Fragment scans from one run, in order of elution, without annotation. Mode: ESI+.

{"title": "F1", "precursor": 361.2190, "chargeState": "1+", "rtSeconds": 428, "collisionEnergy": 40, "masses": [361.2187,361.3857,361.4311], "heights": [100,1,1]}

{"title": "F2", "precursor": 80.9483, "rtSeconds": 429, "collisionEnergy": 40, "masses": [80.9482,79.0547,53.0392,65.0393,53.0030], "heights": [100,94,31,5,3]}

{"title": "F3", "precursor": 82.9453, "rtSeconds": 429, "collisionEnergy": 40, "masses": [55.0548,82.9453,56.0502,53.0392,53.0028,56.0581], "heights": [100,26,4,4,4,3]}

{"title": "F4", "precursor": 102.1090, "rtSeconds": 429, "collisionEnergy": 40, "masses": [60.0813,74.0967,61.0846,60.0451,58.0654], "heights": [100,4,4,3,2]}

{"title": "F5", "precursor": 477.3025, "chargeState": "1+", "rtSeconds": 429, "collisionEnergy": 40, "masses": [477.2989,53.0301,53.0366,419.2596], "heights": [100,3,2,1]}

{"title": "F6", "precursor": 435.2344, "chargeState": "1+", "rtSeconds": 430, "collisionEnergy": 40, "masses": [435.2325,303.0244,303.1091,114.8914,209.1346,112.8951,166.8876], "heights": [100,2,1,1,1,1,1]}

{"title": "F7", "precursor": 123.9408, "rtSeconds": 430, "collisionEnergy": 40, "masses": [81.0700,78.8987,55.0545], "heights": [100,63,58]}

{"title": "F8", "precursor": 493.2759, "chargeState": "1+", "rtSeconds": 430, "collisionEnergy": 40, "masses": [493.2765,303.0325,184.0721,264.2688,102.1278,112.8945,266.2833,124.9997,86.0972], "heights": [100,4,4,3,1,1,1,1,1]}

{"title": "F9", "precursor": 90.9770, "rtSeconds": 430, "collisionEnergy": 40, "masses": [65.0391,60.4488,80.0809], "heights": [100,17,13]}

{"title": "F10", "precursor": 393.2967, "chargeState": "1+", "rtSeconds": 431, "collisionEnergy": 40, "masses": [393.2986,134.0960,322.2594,303.0640,281.1737,75.9144,276.1986], "heights": [100,20,3,3,3,2,2]}

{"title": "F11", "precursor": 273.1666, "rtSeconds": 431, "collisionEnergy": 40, "masses": [273.1679,96.9223,70.0656,88.0761,256.2626,57.0705,112.8953,106.0857,98.9187,255.8875], "heights": [100,5,5,4,4,4,3,3,2,2]}

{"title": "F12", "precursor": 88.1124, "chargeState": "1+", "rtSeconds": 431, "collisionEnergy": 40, "masses": [88.1123,72.0448,70.0657,53.0027,55.0549], "heights": [100,4,2,1,1]}

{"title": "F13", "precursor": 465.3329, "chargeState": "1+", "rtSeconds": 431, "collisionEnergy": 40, "masses": [465.3386,112.8963,114.8931,303.0284,211.9451], "heights": [100,6,5,4,3]}

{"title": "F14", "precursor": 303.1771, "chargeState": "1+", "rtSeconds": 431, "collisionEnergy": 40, "masses": [303.1770,91.0544], "heights": [100,1]}

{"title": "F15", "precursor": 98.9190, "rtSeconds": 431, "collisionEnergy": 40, "masses": [98.9192,81.0700,58.0654,95.9074], "heights": [100,30,29,25]}

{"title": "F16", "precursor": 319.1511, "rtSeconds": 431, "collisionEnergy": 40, "masses": [319.1516,303.0101,256.2621,303.0941,70.0656,88.0760,112.8949,207.0520], "heights": [100,6,6,5,3,3,2,2]}

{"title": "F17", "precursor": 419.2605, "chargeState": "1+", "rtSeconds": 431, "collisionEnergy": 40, "masses": [419.2604,419.4670,418.9926], "heights": [100,1,1]}

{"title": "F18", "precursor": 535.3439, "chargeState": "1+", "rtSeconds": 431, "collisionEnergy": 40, "masses": [535.3440,299.0608,477.3023,73.0471,149.0447,112.8954,281.0501,303.0642,167.0544,344.9757,283.0316,450.3641], "heights": [100,3,3,1,1,1,1,1,1,1,1,1]}

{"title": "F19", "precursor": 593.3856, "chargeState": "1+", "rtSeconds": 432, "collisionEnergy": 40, "masses": [593.3853,535.3440,112.8959,65.9279,201.9523], "heights": [100,7,4,3,2]}

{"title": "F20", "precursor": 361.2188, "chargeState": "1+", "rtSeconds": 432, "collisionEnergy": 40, "masses": [361.2184,361.3843,361.4290], "heights": [100,1,1]}

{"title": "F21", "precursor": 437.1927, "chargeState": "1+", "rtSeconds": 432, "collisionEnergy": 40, "masses": [266.2823,112.8948,303.1092,284.2869], "heights": [100,83,79,56]}

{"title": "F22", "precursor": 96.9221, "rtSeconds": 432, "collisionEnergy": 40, "masses": [96.9223,79.0545,55.0545,69.0699,55.0182], "heights": [100,40,38,30,17]}

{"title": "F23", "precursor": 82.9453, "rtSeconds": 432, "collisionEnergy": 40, "masses": [55.0548,82.9452,53.0029,53.0389,56.0502,56.0583], "heights": [100,36,7,5,4,3]}

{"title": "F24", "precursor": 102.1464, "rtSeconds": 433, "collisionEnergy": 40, "masses": [60.0813,74.0968,61.0844,60.0451,58.0657], "heights": [100,4,3,3,2]}

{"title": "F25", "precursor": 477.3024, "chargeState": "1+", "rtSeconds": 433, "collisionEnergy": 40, "masses": [477.3000,53.0301,53.0366,419.2586], "heights": [100,3,2,1]}

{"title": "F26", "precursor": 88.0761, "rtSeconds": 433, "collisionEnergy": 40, "masses": [88.0764,72.0448,70.0657,55.0547,53.0026], "heights": [100,28,12,6,5]}

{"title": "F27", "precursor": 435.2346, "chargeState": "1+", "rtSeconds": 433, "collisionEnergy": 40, "masses": [435.2325,303.0297,112.8957,114.8931,210.1366,209.1364,98.9183], "heights": [100,2,1,1,1,1,1]}

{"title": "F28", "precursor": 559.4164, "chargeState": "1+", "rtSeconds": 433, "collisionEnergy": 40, "masses": [177.0878,193.1194,309.2018,179.1037,441.3166,163.0720,303.0332,96.0560,209.1503,325.2331,178.0887,367.2428,194.1234,310.2069], "heights": [100,86,67,62,53,17,11,11,9,8,7,6,6,6]}

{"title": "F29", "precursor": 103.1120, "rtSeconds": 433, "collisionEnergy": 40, "masses": [60.0813,61.0846,75.1000,59.0690,58.0655,61.0483,60.0448], "heights": [100,93,4,4,3,3,3]}

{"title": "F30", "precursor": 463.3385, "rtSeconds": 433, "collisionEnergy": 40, "masses": [463.3373,112.8951,88.1125,114.8932,337.2357], "heights": [100,13,7,6,4]}

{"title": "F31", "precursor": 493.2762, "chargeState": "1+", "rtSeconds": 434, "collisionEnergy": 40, "masses": [493.2770,112.8948,184.0715,264.2701,114.8924,102.1277,265.2678], "heights": [100,4,3,3,2,2,1]}

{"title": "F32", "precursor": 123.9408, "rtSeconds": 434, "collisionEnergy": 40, "masses": [81.0703,76.9882,55.0660], "heights": [100,66,57]}

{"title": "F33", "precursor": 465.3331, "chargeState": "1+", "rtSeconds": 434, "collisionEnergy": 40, "masses": [465.3378,112.8955,303.0288,114.8929,303.0931,86.9787,101.8848], "heights": [100,9,5,5,3,3,3]}

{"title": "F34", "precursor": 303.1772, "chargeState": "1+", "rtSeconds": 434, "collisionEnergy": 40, "masses": [303.1770,302.3055,303.0118], "heights": [100,1,1]}

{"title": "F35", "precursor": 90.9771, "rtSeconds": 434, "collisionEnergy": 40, "masses": [65.0389,70.8160,58.2372,57.3000], "heights": [100,15,15,13]}

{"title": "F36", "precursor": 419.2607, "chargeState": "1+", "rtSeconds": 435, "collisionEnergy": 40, "masses": [419.2604,418.9918], "heights": [100,1]}

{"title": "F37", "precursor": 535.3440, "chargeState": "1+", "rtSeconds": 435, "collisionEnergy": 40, "masses": [535.3438,299.0611,477.3024,73.0470,149.0448,167.0545,344.9730,112.8955,303.0453,281.0525,283.0283,415.0292,266.9987,478.3017], "heights": [100,3,2,2,1,1,1,1,1,1,1,1,1,1]}

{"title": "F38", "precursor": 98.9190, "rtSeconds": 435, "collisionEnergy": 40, "masses": [98.9188,58.0656,55.0547], "heights": [100,27,20]}

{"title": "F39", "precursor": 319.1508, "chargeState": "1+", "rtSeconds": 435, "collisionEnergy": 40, "masses": [319.1516,256.2617,303.0332,112.8955,88.0750,82.9446], "heights": [100,3,3,3,3,2]}

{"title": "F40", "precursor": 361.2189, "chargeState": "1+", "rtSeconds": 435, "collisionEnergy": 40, "masses": [361.2185,361.4299,361.0042,361.3884], "heights": [100,1,1,1]}

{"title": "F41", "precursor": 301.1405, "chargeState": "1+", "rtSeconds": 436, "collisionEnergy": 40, "masses": [301.1419,98.9186,96.9216,242.0993,114.8927], "heights": [100,6,4,3,2]}

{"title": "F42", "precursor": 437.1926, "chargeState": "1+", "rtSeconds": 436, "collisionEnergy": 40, "masses": [266.2809,112.8941,84.0812,284.2893,216.1710], "heights": [100,89,51,51,47]}

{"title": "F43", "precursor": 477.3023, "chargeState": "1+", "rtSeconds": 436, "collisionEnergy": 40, "masses": [477.3005,53.0300,53.0365,419.2578], "heights": [100,3,2,1]}

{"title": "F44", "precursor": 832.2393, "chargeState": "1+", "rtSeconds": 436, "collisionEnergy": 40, "masses": [355.0690,73.0472,299.0609,91.0576,239.0943,149.0446,285.0087,225.0424,167.0552,221.0837,356.0694,281.0505,359.0272,268.9779], "heights": [100,98,65,35,35,33,31,26,21,20,19,16,15,13]}

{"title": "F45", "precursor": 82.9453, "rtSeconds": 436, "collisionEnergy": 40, "masses": [55.0548,82.9452,53.0029,56.0502,53.0392], "heights": [100,28,5,4,4]}

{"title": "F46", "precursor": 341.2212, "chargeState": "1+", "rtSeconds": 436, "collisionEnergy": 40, "masses": [299.1747,241.0963,187.0862,300.1792,73.0472,215.0791,256.1202,112.8956,139.9132,179.1041,80.9478,200.0696,89.0596,243.1117], "heights": [100,30,26,15,11,11,9,9,5,5,5,5,4,4]}

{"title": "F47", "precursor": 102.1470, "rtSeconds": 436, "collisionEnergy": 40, "masses": [60.0813,74.0968,61.0846,60.0450,58.0656], "heights": [100,4,3,3,2]}

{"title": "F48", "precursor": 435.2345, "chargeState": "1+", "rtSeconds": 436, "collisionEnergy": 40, "masses": [435.2327,303.0381,112.8953,114.8933,158.8569,363.2932,163.0282], "heights": [100,2,2,1,1,1,1]}

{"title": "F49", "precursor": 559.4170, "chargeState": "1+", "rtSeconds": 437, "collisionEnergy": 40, "masses": [177.0883,193.1195,179.1037,309.2024,441.3167,163.0743,442.3203,209.1512,96.0560,367.2425,310.2085,325.2342,194.1215,112.8957], "heights": [100,82,65,53,51,13,10,9,9,6,6,5,5,5]}

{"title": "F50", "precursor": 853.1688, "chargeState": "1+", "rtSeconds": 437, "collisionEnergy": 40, "masses": [853.1751,303.0286,179.1045,112.8958,86.0969,303.1135,167.9804,124.9376,163.0722,369.2676,177.0886], "heights": [100,95,40,39,37,37,31,27,26,23,21]}

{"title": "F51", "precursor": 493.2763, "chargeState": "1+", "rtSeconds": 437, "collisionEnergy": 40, "masses": [493.2768,112.8953,114.8920,102.1273,184.0726,86.0963], "heights": [100,4,2,2,2,1]}

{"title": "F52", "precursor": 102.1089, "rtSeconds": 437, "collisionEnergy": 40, "masses": [60.0813,74.0970,61.0846,60.0450,58.0657], "heights": [100,4,3,3,2]}

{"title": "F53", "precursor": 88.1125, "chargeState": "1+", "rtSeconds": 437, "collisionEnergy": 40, "masses": [88.1124,72.0448,70.0656,55.0550,53.0027], "heights": [100,4,2,1,1]}

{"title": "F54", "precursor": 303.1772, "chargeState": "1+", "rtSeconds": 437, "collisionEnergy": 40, "masses": [303.1771,303.3050,303.0120,302.3092,303.3372], "heights": [100,1,1,1,1]}

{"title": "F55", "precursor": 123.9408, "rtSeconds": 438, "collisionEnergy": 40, "masses": [81.0702,80.0497,64.9062], "heights": [100,59,40]}

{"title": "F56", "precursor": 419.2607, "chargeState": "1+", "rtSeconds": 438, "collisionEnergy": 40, "masses": [419.2604,419.4686,418.9919], "heights": [100,1,1]}

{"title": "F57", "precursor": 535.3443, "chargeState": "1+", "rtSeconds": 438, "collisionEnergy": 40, "masses": [535.3439,299.0622,477.2994,73.0473,112.8955,167.0564,149.0444,344.9783,450.3673,114.8933,281.0536,225.0434], "heights": [100,4,2,2,1,1,1,1,1,1,1,1]}

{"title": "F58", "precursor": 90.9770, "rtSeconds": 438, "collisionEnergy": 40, "masses": [65.0393,57.3766,89.2055], "heights": [100,16,14]}

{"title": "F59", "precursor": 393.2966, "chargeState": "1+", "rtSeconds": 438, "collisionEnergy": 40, "masses": [393.2982,134.0960,322.2526,114.8922,322.1712], "heights": [100,21,4,2,2]}

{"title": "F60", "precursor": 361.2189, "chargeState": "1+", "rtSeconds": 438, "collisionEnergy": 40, "masses": [361.2185,361.3847,361.4289], "heights": [100,1,1]}

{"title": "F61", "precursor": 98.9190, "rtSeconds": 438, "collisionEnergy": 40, "masses": [98.9195,51.4876], "heights": [100,13]}

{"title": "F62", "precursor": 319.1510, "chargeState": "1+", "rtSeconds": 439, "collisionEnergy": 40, "masses": [319.1513,256.2628,112.8955,80.9471,80.0710,88.0753,80.0839,59.0051], "heights": [100,5,3,2,2,2,2,1]}

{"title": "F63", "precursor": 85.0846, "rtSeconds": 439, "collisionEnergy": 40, "masses": [58.0656,51.0856,59.4326], "heights": [100,67,63]}

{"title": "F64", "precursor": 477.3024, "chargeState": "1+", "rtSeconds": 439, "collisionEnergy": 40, "masses": [477.3011,53.0299,53.0364,419.2606], "heights": [100,3,2,1]}

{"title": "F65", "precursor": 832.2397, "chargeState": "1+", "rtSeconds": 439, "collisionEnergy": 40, "masses": [73.0472,355.0689,299.0608,149.0446,91.0576,285.0088,239.0944,225.0424,167.0551,221.0839,356.0694,281.0505,359.0275,268.9771], "heights": [100,87,59,35,35,31,31,25,20,20,18,16,14,13]}

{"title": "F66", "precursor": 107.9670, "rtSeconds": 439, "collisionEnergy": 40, "masses": [67.0547,81.0702,93.0575,63.8999], "heights": [100,34,24,9]}

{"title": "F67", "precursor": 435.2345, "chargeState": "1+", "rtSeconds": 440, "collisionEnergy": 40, "masses": [435.2332,112.8956,303.0457,114.8926,98.9189,210.1376], "heights": [100,2,2,1,1,1]}

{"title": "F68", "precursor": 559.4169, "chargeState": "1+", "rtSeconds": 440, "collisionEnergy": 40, "masses": [177.0880,193.1194,179.1033,309.2025,441.3175,163.0725,442.3234,325.2343,96.0564,178.0912,209.1508,310.2064,367.2460,112.8961], "heights": [100,81,73,69,54,14,11,9,9,8,7,7,6,5]}

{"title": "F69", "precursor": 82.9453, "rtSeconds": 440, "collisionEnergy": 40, "masses": [55.0548,82.9453,53.0031,53.0394,56.0502,56.0582], "heights": [100,38,5,3,3,3]}

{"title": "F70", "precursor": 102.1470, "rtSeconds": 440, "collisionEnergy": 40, "masses": [60.0813,74.0968,61.0846,60.0452,58.0656], "heights": [100,4,4,3,3]}

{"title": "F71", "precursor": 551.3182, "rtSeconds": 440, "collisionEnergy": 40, "masses": [551.3246,112.8961,114.8931,327.0757,214.9664,57.0703,303.0858,72.8959,165.0923,417.6584], "heights": [100,20,16,9,9,7,6,5,5,5]}

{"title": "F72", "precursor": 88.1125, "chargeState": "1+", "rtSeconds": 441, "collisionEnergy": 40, "masses": [88.1123,72.0449,70.0657,55.0546,53.0030], "heights": [100,3,2,1,1]}

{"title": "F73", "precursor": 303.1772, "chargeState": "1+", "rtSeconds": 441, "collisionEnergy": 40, "masses": [303.1770,112.8960], "heights": [100,1]}

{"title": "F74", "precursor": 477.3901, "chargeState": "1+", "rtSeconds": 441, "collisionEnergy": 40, "masses": [53.0300,53.0365,419.2627,112.8966], "heights": [100,83,30,21]}

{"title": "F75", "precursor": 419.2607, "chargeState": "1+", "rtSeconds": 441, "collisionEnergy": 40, "masses": [419.2607,418.9961], "heights": [100,1]}

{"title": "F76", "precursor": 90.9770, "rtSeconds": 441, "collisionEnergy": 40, "masses": [65.0390,68.2470], "heights": [100,14]}

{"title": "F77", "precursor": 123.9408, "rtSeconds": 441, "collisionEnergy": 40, "masses": [81.8889,73.1868], "heights": [100,90]}

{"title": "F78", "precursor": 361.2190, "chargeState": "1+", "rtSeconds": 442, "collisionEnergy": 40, "masses": [361.2187,361.4319,361.0511,361.0055,361.3883], "heights": [100,1,1,1,1]}

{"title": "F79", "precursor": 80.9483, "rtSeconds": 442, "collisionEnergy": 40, "masses": [80.9482,79.0546,53.0391,66.0468,74.9483], "heights": [100,60,19,4,2]}

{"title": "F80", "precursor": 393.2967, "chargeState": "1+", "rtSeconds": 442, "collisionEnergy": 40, "masses": [393.2986,134.0966,322.2573,165.1705,80.9483,323.2643,207.2025], "heights": [100,20,3,2,2,2,2]}

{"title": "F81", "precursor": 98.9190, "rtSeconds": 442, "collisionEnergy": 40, "masses": [98.9193,58.0655,82.4306,58.4505], "heights": [100,17,12,12]}

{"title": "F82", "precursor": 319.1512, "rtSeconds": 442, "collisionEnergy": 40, "masses": [319.1513,112.8954,82.9449,256.2651,88.0753], "heights": [100,7,3,3,3]}

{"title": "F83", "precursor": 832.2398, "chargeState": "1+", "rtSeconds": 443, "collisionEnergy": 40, "masses": [73.0472,355.0688,299.0609,91.0576,149.0446,239.0944,285.0087,225.0425,167.0551,221.0838,356.0696,281.0501,359.0270,344.9756], "heights": [100,95,62,37,35,32,31,28,22,20,19,16,15,15]}

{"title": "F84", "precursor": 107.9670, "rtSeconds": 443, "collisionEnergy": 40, "masses": [67.0545,81.0708,93.0577], "heights": [100,30,20]}

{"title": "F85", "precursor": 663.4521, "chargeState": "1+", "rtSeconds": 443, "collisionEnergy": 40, "masses": [327.0774,383.1399,439.2022,57.0704,495.2649,551.3279,607.3905,251.0466,328.0797,440.2054,384.1437,608.3929,552.3322,496.2675], "heights": [100,61,51,42,32,31,27,16,12,9,8,8,8,7]}

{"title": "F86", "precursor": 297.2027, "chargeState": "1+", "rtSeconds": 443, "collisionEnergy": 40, "masses": [181.1193,167.1036,96.9220,297.2025,165.0879,256.2628,138.0765,179.1035,211.9721,239.1606,57.0704,182.1214,177.0874,225.1447], "heights": [100,69,37,34,28,17,9,8,8,7,7,6,5,5]}

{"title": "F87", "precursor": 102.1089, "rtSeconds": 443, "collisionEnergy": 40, "masses": [60.0813,74.0969,61.0846,60.0451,58.0657], "heights": [100,4,4,3,3]}

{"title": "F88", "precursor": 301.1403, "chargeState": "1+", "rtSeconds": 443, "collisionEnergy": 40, "masses": [301.1411,98.9193,96.9208,212.8438,114.8923,212.8835,112.8953,75.9416], "heights": [100,11,5,4,4,2,2,1]}

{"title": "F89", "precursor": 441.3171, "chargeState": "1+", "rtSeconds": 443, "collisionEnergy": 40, "masses": [193.1193,179.1036,441.3214,209.1507,325.2335,96.0558,194.1222,195.1341,177.0881,191.1044,251.1601,180.1053,71.0596,112.8950], "heights": [100,56,26,15,15,10,7,6,6,5,5,4,3,3]}

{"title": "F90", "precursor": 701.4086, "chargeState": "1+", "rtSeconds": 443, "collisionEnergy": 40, "masses": [701.4094,112.8965,184.0735,212.8639,212.9122,114.8939,303.0210,101.1225,548.9273,256.1664,97.1313], "heights": [100,20,16,14,12,10,10,7,6,6,6]}

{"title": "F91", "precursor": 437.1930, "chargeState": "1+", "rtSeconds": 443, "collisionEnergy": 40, "masses": [437.1993,112.8946,266.2820,114.8924,137.8301], "heights": [100,5,2,2,1]}

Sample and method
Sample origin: Homo sapiens
MS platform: Thermo Q Exactive HF-X Orbitrap
Study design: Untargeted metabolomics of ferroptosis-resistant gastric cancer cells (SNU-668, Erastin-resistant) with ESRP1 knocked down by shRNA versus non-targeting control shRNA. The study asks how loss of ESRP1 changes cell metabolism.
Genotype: ESRP1 knockdown (shRNA)
Strain: SNU-668 Erastin-resistant
Material: gastric cancer cells
Method: positive ion mode
Sample: chromatography: Reversed phase; ACQUITY UPLC HSS T3 (100 x 2.1 mm, 1.8 µm)
Dataset: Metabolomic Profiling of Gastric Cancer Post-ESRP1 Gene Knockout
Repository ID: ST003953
